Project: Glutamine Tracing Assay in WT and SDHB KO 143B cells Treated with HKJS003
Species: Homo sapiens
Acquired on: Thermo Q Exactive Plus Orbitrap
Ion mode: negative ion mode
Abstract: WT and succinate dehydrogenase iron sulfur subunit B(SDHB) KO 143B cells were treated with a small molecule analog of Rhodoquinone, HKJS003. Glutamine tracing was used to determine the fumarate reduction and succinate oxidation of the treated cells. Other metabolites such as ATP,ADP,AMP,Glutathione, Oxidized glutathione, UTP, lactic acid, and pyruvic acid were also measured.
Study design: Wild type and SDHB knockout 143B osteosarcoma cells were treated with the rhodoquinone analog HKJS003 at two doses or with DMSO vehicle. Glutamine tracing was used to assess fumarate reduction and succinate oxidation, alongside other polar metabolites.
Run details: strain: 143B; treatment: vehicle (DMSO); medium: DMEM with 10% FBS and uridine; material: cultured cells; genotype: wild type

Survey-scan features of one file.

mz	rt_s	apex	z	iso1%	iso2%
284.115	444	6.3e4	-	-	-
362.957	444	6.1e4	-	-	-
438.985	444	7.6e4	-	-	-
168.831	446	3.3e5	-	-	-
150.886	446	1.9e5	-	-	-
303.002	446	1.5e5	-	-	-
159.905	446	1.4e5	-	-	-
211.931	446	1.3e5	-	-	-
127.075	446	1.1e5	-	-	-
304.016	446	6.9e4	-	-	-
383.143	446	5.8e4	-	-	-
104.024	447	4.0e5	-	-	-
140.046	447	3.3e5	-	-	-
137.046	447	3.0e5	-	-	-
209.934	447	2.9e5	-	-	-
115.014	447	2.5e5	-	-	-
97.003	447	2.1e5	-	-	-
203.057	447	2.0e5	-	-	-
119.035	447	1.9e5	-	-	-
138.874	447	1.9e5	-	-	-
406.903	447	1.8e5	-	-	-
141.030	447	1.8e5	-	-	-
201.089	447	1.8e5	-	-	-
136.877	447	1.7e5	-	-	-
220.084	447	1.6e5	-	-	-
168.041	447	1.5e5	-	-	-
158.054	447	1.5e5	-	-	-
338.966	447	1.4e5	1	14	81
225.055	447	1.3e5	-	-	-
187.073	447	1.2e5	-	-	-
239.069	447	1.2e5	-	-	-
144.865	447	1.1e5	-	-	-
153.041	447	9.2e4	-	-	-
302.990	447	8.7e4	-	-	-
254.116	447	8.7e4	-	-	-
84.027	447	8.6e4	-	-	-
155.107	447	8.5e4	-	-	-
259.060	447	7.9e4	-	-	-
97.028	447	7.1e4	-	-	-
336.899	449	3.4e5	-	-	-
329.923	449	2.1e5	-	-	-
287.912	449	1.9e5	-	-	-
145.061	449	1.4e5	-	-	-
259.921	449	1.3e5	-	-	-
270.798	449	1.2e5	-	-	-
110.925	449	1.2e5	-	-	-
266.804	449	1.1e5	-	-	-
116.003	449	9.9e4	-	-	-
244.167	449	9.2e4	-	-	-
154.086	449	8.9e4	-	-	-
315.905	449	8.4e4	-	-	-
316.902	449	5.6e4	-	-	-
268.801	449	1.8e5	-	-	-
311.912	450	2.6e5	-	-	-
169.097	450	2.5e5	-	-	-
114.030	450	2.1e5	-	-	-
306.077	450	2.0e5	-	-	-
220.049	450	1.8e5	-	-	-
177.859	450	1.7e5	-	-	-
174.860	450	1.5e5	-	-	-
193.013	450	1.4e5	-	-	-
108.901	450	1.4e5	-	-	-
210.842	450	1.0e5	-	-	-
286.046	450	8.8e4	-	-	-
396.865	450	8.2e4	1	24	-
289.909	450	8.0e4	-	-	-
389.020	450	7.1e4	-	-	-
257.925	450	1.8e5	-	-	-
277.932	450	7.0e4	-	-	-
96.921	451	4.1e5	-	-	-
252.942	451	3.7e5	-	-	-
276.932	451	3.6e5	-	-	-
207.068	451	3.4e5	-	-	-
363.023	451	3.1e5	1	10	-
178.858	451	1.4e5	-	-	-
267.035	451	1.0e5	-	-	-
176.858	451	9.8e4	-	-	-
335.903	451	9.3e4	-	-	-
337.899	451	9.0e4	-	-	-
380.906	451	8.3e4	-	-	-
253.942	451	8.2e4	-	-	-
278.929	451	6.4e4	-	-	-
362.027	452	7.1e4	-	-	-
369.128	452	6.2e4	-	-	-
148.062	453	1.5e5	-	-	-
176.082	453	1.2e5	-	-	-
275.936	453	1.2e5	-	-	-
371.009	453	8.6e4	-	-	-
252.066	453	7.9e4	-	-	-
158.846	453	5.7e4	-	-	-
248.054	454	2.2e5	-	-	-
420.109	454	1.4e5	-	-	-
199.953	454	1.4e5	-	-	-
286.049	454	7.6e4	-	-	-
287.050	454	6.0e4	-	-	-
146.866	456	2.9e5	-	-	-
346.891	456	2.5e5	1	20	45
292.892	456	1.5e5	-	-	-
156.041	456	1.4e5	-	-	-
251.945	456	9.7e4	-	-	-
311.094	456	9.2e4	-	-	-
328.925	456	8.4e4	-	-	-
302.928	456	8.4e4	-	-	-
233.934	456	7.6e4	-	-	-
247.061	456	7.0e4	-	-	-
200.951	456	6.9e4	-	-	-
268.914	456	6.5e4	-	-	-
348.088	456	6.0e4	-	-	-
371.137	456	5.8e4	-	-	-
320.092	456	5.6e4	-	-	-
288.877	456	1.2e5	-	-	-
144.869	457	3.0e5	-	-	-
172.028	457	1.4e5	-	-	-
109.003	457	1.3e5	-	-	-
70.945	457	1.2e5	-	-	-
110.898	457	1.0e5	-	-	-
179.860	457	9.3e4	-	-	-
153.041	457	7.4e4	-	-	-
155.036	459	2.7e5	-	-	-
241.084	459	2.6e5	-	-	-
147.030	459	2.6e5	-	-	-
203.057	459	2.3e5	-	-	-
172.051	459	2.0e5	-	-	-
132.039	459	1.8e5	-	-	-
244.084	459	1.8e5	-	-	-
185.046	459	1.7e5	-	-	-
115.029	459	1.7e5	-	-	-
219.088	459	1.6e5	-	-	-
218.068	459	1.6e5	-	-	-
215.093	459	1.3e5	-	-	-
158.054	459	1.3e5	-	-	-
144.019	459	1.3e5	-	-	-
225.054	459	1.3e5	-	-	-
149.054	459	1.2e5	-	-	-
180.077	459	1.2e5	-	-	-
254.105	459	1.2e5	-	-	-
187.081	459	1.2e5	-	-	-
146.046	459	1.1e5	-	-	-
231.088	459	1.1e5	-	-	-
203.069	459	1.1e5	-	-	-
131.044	459	1.1e5	-	-	-
139.014	459	9.9e4	-	-	-
257.080	459	9.5e4	-	-	-
164.065	459	9.1e4	-	-	-
72.942	459	8.7e4	-	-	-
260.918	459	8.6e4	-	-	-
283.095	459	8.0e4	-	-	-
209.067	459	7.8e4	-	-	-
235.083	459	7.8e4	-	-	-
266.081	459	7.6e4	-	-	-
140.975	459	7.3e4	-	-	-
221.068	459	7.1e4	-	-	-
243.065	459	7.0e4	-	-	-
296.091	459	6.8e4	-	-	-
269.080	459	6.5e4	-	-	-
310.106	459	6.3e4	-	-	-
236.078	459	6.0e4	-	-	-
226.093	459	6.0e4	-	-	-
297.111	459	6.0e4	-	-	-
280.132	459	5.8e4	-	-	-
287.090	459	5.6e4	-	-	-
197.957	460	3.1e5	-	-	-
78.958	460	3.0e5	-	-	-
364.889	460	2.5e5	-	-	-
112.998	460	2.2e5	-	-	-
286.880	460	1.8e5	-	-	-
234.931	460	1.6e5	-	-	-
148.863	460	1.0e5	-	-	-
182.861	460	8.0e4	-	-	-
346.879	460	6.9e4	-	-	-
242.961	460	6.7e4	-	-	-
370.869	460	1.1e5	1	26	-
287.142	462	3.4e5	-	-	-
134.883	462	3.1e5	-	-	-
207.088	462	2.7e5	-	-	-
180.859	462	2.2e5	-	-	-
310.903	462	2.0e5	-	-	-
254.939	462	1.8e5	-	-	-
233.924	462	1.8e5	-	-	-
174.946	462	1.1e5	-	-	-
366.886	462	9.8e4	-	-	-
234.922	462	1.1e5	-	-	-
90.026	463	3.4e5	-	-	-
282.034	463	3.1e5	-	-	-
116.034	463	2.7e5	-	-	-
326.065	463	2.2e5	-	-	-
152.883	463	2.1e5	-	-	-
208.086	463	1.9e5	-	-	-
268.902	463	1.4e5	-	-	-
154.946	463	1.3e5	-	-	-
105.018	463	1.2e5	-	-	-
360.011	463	1.2e5	-	-	-
250.093	463	1.1e5	-	-	-
135.894	463	1.0e5	-	-	-
241.029	463	9.3e4	-	-	-
248.071	463	8.4e4	-	-	-
236.928	463	8.3e4	-	-	-
245.125	463	8.1e4	-	-	-
438.985	463	7.8e4	-	-	-
221.067	463	7.8e4	-	-	-
